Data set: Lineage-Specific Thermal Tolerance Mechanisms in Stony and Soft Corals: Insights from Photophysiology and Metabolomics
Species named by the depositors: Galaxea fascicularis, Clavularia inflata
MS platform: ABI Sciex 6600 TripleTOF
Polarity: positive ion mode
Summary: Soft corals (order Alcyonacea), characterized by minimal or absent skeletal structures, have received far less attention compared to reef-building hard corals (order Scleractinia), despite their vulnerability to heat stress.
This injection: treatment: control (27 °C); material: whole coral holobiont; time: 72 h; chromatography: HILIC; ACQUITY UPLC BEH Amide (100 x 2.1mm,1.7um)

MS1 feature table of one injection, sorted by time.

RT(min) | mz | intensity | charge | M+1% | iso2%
5.91 | 130.098 | 1.5e6 | - | - | -
5.91 | 133.050 | 1.3e6 | - | - | -
5.92 | 159.076 | 1.1e7 | - | - | -
5.92 | 160.133 | 3.9e6 | - | - | -
5.92 | 148.087 | 2.1e6 | - | - | -
5.93 | 171.076 | 9.0e6 | 1 | 12 | -
5.93 | 245.186 | 6.8e6 | - | - | -
5.93 | 195.076 | 3.3e6 | - | - | -
5.93 | 201.123 | 2.3e6 | - | - | -
5.93 | 174.103 | 1.3e6 | - | - | -
5.94 | 100.076 | 1.5e7 | - | - | -
5.94 | 300.192 | 1.2e7 | - | - | -
5.94 | 161.082 | 2.3e6 | - | - | -
5.94 | 171.113 | 2.0e6 | - | - | -
5.94 | 175.116 | 1.3e6 | - | - | -
5.95 | 98.071 | 6.3e6 | - | - | -
5.95 | 183.113 | 2.5e6 | - | - | -
5.95 | 217.154 | 2.1e6 | - | - | -
5.95 | 140.093 | 1.2e6 | - | - | -
5.95 | 130.086 | 1.1e6 | - | - | -
5.96 | 329.057 | 1.5e7 | - | - | -
5.96 | 154.084 | 2.8e6 | - | - | -
5.96 | 166.052 | 1.7e6 | - | - | -
5.96 | 132.066 | 1.3e6 | - | - | -
5.96 | 105.110 | 1.2e6 | - | - | -
5.96 | 103.050 | 1.1e6 | - | - | -
5.97 | 174.076 | 8.7e6 | - | - | -
5.97 | 118.086 | 6.2e6 | 1 | 10 | 11
5.97 | 100.051 | 5.5e6 | - | - | -
5.97 | 214.143 | 3.5e6 | - | - | -
5.97 | 149.082 | 2.4e6 | - | - | -
5.97 | 183.061 | 1.7e6 | - | - | -
5.97 | 178.109 | 1.5e6 | - | - | -
5.97 | 200.128 | 1.1e6 | - | - | -
5.98 | 148.097 | 8.8e6 | - | - | -
5.98 | 82.065 | 5.3e6 | - | - | -
5.98 | 159.113 | 4.5e6 | - | - | -
5.98 | 128.071 | 4.4e6 | - | - | -
5.98 | 134.071 | 2.6e6 | - | - | -
5.98 | 174.087 | 2.5e6 | - | - | -
5.98 | 157.061 | 1.6e6 | - | - | -
5.98 | 84.081 | 1.5e6 | - | - | -
5.98 | 144.033 | 1.2e6 | - | - | -
6.00 | 381.079 | 1.3e7 | 1 | 13 | -
6.00 | 365.105 | 1.2e7 | 1 | 19 | -
6.00 | 90.055 | 4.9e6 | - | - | -
6.00 | 87.055 | 3.0e6 | - | - | -
6.00 | 177.087 | 3.0e6 | - | - | -
6.00 | 216.123 | 2.4e6 | - | - | -
6.00 | 121.089 | 2.2e6 | - | - | -
6.00 | 173.082 | 1.7e6 | - | - | -
6.00 | 173.092 | 1.7e6 | - | - | -
6.00 | 182.092 | 1.5e6 | - | - | -
6.00 | 177.066 | 1.4e6 | - | - | -
6.00 | 186.077 | 1.2e6 | - | - | -
6.01 | 190.144 | 5.5e6 | - | - | -
6.01 | 192.132 | 5.2e6 | - | - | -
6.01 | 112.062 | 4.5e6 | - | - | -
6.01 | 193.120 | 3.9e6 | - | - | -
6.01 | 200.032 | 3.3e6 | - | - | -
6.01 | 112.087 | 1.7e6 | - | - | -
6.01 | 126.066 | 1.5e6 | - | - | -
6.01 | 330.061 | 1.4e6 | - | - | -
6.01 | 181.100 | 1.4e6 | - | - | -
6.01 | 137.082 | 1.4e6 | - | - | -
6.02 | 98.071 | 7.0e6 | - | - | -
6.02 | 99.055 | 6.7e6 | - | - | -
6.02 | 192.135 | 6.7e6 | - | - | -
6.02 | 118.086 | 6.3e6 | 1 | 10 | 11
6.02 | 122.071 | 5.7e6 | 1 | 9 | -
6.02 | 82.065 | 5.4e6 | - | - | -
6.02 | 117.066 | 4.1e6 | - | - | -
6.02 | 111.055 | 3.0e6 | - | - | -
6.02 | 120.056 | 2.7e6 | - | - | -
6.02 | 192.138 | 2.4e6 | - | - | -
6.02 | 164.093 | 2.1e6 | - | - | -
6.02 | 150.078 | 2.0e6 | - | - | -
6.02 | 160.106 | 1.8e6 | - | - | -
6.02 | 144.066 | 1.5e6 | - | - | -
6.02 | 85.051 | 1.4e6 | - | - | -
6.02 | 473.213 | 1.4e6 | - | - | -
6.02 | 97.040 | 1.3e6 | - | - | -
6.03 | 96.056 | 4.8e6 | - | - | -
6.03 | 275.124 | 4.3e6 | - | - | -
6.03 | 125.082 | 3.7e6 | - | - | -
6.03 | 176.092 | 3.1e6 | - | - | -
6.03 | 160.108 | 2.2e6 | - | - | -
6.03 | 114.066 | 1.9e6 | - | - | -
6.03 | 102.092 | 1.5e6 | - | - | -
6.03 | 91.050 | 1.3e6 | - | - | -
6.03 | 127.073 | 1.3e6 | - | - | -
6.03 | 112.051 | 1.2e6 | - | - | -
6.03 | 152.082 | 1.1e6 | - | - | -
6.04 | 100.076 | 1.4e7 | 1 | 9 | -
6.04 | 126.077 | 9.3e6 | - | - | -
6.04 | 359.181 | 4.7e6 | - | - | -
6.04 | 84.056 | 4.5e6 | - | - | -
6.04 | 111.067 | 3.6e6 | - | - | -
6.04 | 665.266 | 2.4e6 | 1 | 36 | -
6.04 | 109.076 | 1.9e6 | - | - | -
6.04 | 123.067 | 1.3e6 | - | - | -
6.04 | 235.129 | 1.2e6 | - | - | -
6.04 | 272.125 | 1.1e6 | - | - | -
6.04 | 175.108 | 1.1e6 | - | - | -
6.05 | 122.071 | 6.0e6 | - | - | -
6.05 | 118.086 | 5.9e6 | - | - | -
6.05 | 95.060 | 3.2e6 | - | - | -
6.05 | 204.087 | 3.1e6 | - | - | -
6.05 | 135.067 | 2.8e6 | - | - | -
6.05 | 113.071 | 2.7e6 | - | - | -
6.05 | 540.219 | 2.1e6 | 1 | 31 | -
6.05 | 99.067 | 2.0e6 | - | - | -
6.05 | 138.066 | 1.5e6 | - | - | -
6.05 | 200.093 | 1.5e6 | - | - | -
6.05 | 554.234 | 1.3e6 | 1 | 51 | -
6.05 | 159.066 | 1.3e6 | - | - | -
6.05 | 177.077 | 1.2e6 | - | - | -
6.05 | 177.114 | 1.1e6 | - | - | -
6.06 | 186.112 | 4.8e6 | - | - | -
6.06 | 134.081 | 4.0e6 | - | - | -
6.06 | 188.128 | 3.6e6 | - | - | -
6.06 | 216.098 | 2.7e6 | - | - | -
6.06 | 175.098 | 1.7e6 | - | - | -
6.06 | 144.077 | 1.6e6 | - | - | -
6.07 | 170.118 | 8.2e6 | - | - | -
6.07 | 222.133 | 3.1e6 | - | - | -
6.07 | 250.129 | 2.4e6 | - | - | -
6.07 | 240.063 | 1.6e6 | - | - | -
6.07 | 72.081 | 1.5e6 | - | - | -
6.07 | 185.082 | 1.5e6 | - | - | -
6.07 | 165.088 | 1.1e6 | - | - | -
6.08 | 229.155 | 1.4e7 | 1 | 16 | -
6.08 | 142.086 | 4.9e6 | - | - | -
6.08 | 204.123 | 2.4e6 | - | - | -
6.08 | 199.098 | 1.6e6 | - | - | -
6.10 | 190.107 | 1.6e7 | 1 | 11 | -
6.10 | 184.097 | 6.7e6 | - | - | -
6.10 | 206.139 | 2.7e6 | - | - | -
6.10 | 129.055 | 2.0e6 | - | - | -
6.10 | 156.102 | 2.0e6 | - | - | -
6.10 | 317.134 | 1.9e6 | - | - | -
6.10 | 341.168 | 1.4e6 | - | - | -
6.10 | 338.181 | 1.3e6 | - | - | -
6.10 | 158.081 | 1.2e6 | - | - | -
6.11 | 246.071 | 6.0e6 | - | - | -
6.11 | 286.064 | 2.8e6 | - | - | -
6.11 | 328.074 | 2.6e6 | - | - | -
6.11 | 196.097 | 2.5e6 | - | - | -
6.11 | 184.058 | 2.3e6 | - | - | -
6.11 | 172.133 | 2.1e6 | - | - | -
6.12 | 126.077 | 6.3e6 | - | - | -
6.12 | 104.071 | 3.1e6 | - | - | -
6.12 | 86.060 | 2.9e6 | - | - | -
6.12 | 189.123 | 2.0e6 | - | - | -
6.13 | 182.079 | 7.1e6 | - | - | -
6.13 | 214.105 | 2.6e6 | - | - | -
6.14 | 184.133 | 5.1e6 | - | - | -
6.14 | 262.981 | 2.6e6 | - | - | -
6.14 | 132.077 | 2.1e6 | - | - | -
6.15 | 168.946 | 1.2e7 | - | - | -
6.15 | 358.893 | 2.3e6 | - | - | -
6.15 | 1155.612 | 1.9e6 | - | - | -
6.15 | 420.867 | 1.6e6 | - | - | -
6.16 | 1016.659 | 5.1e6 | 1 | 41 | 68
6.16 | 314.903 | 4.3e6 | - | - | -
6.16 | 845.758 | 3.0e6 | - | - | -
6.16 | 965.676 | 2.7e6 | - | - | -
6.16 | 342.886 | 1.2e6 | - | - | -
6.16 | 530.828 | 1.2e6 | - | - | -
6.16 | 77.641 | 1.1e6 | - | - | -
6.16 | 426.988 | 1.1e6 | - | - | -
6.17 | 634.814 | 1.5e7 | 1 | 11 | -
6.17 | 976.667 | 1.1e7 | 1 | 14 | -
6.17 | 87.044 | 1.1e7 | 1 | 12 | -
6.17 | 822.741 | 7.7e6 | 1 | 10 | -
6.17 | 826.739 | 6.0e6 | 1 | 11 | -
6.17 | 1082.632 | 5.4e6 | - | - | -
6.17 | 77.969 | 4.4e6 | - | - | -
6.17 | 932.703 | 4.1e6 | - | - | -
6.17 | 1049.646 | 3.9e6 | - | - | -
6.17 | 815.748 | 3.2e6 | - | - | -
6.17 | 606.294 | 3.1e6 | 2 | 46 | -
6.17 | 804.758 | 2.9e6 | - | - | -
6.17 | 626.291 | 2.8e6 | 2 | 57 | -
6.17 | 864.750 | 2.8e6 | - | - | -
6.17 | 888.713 | 2.6e6 | - | - | -
6.17 | 911.705 | 2.3e6 | - | - | -
6.17 | 773.756 | 2.3e6 | - | - | -
6.17 | 805.738 | 2.0e6 | - | - | -
6.17 | 732.256 | 1.8e6 | 2 | 95 | -
6.17 | 862.772 | 1.7e6 | - | - | -
6.17 | 210.956 | 1.6e6 | - | - | -
6.17 | 1007.667 | 1.6e6 | - | - | -
6.17 | 252.928 | 1.6e6 | - | - | -
6.17 | 785.241 | 1.5e6 | 2 | 71 | -
6.17 | 647.781 | 1.4e6 | - | - | -
6.17 | 553.313 | 1.4e6 | - | - | -
6.17 | 148.993 | 1.4e6 | - | - | -
6.17 | 877.747 | 1.3e6 | - | - | -
6.17 | 84.971 | 1.3e6 | - | - | -
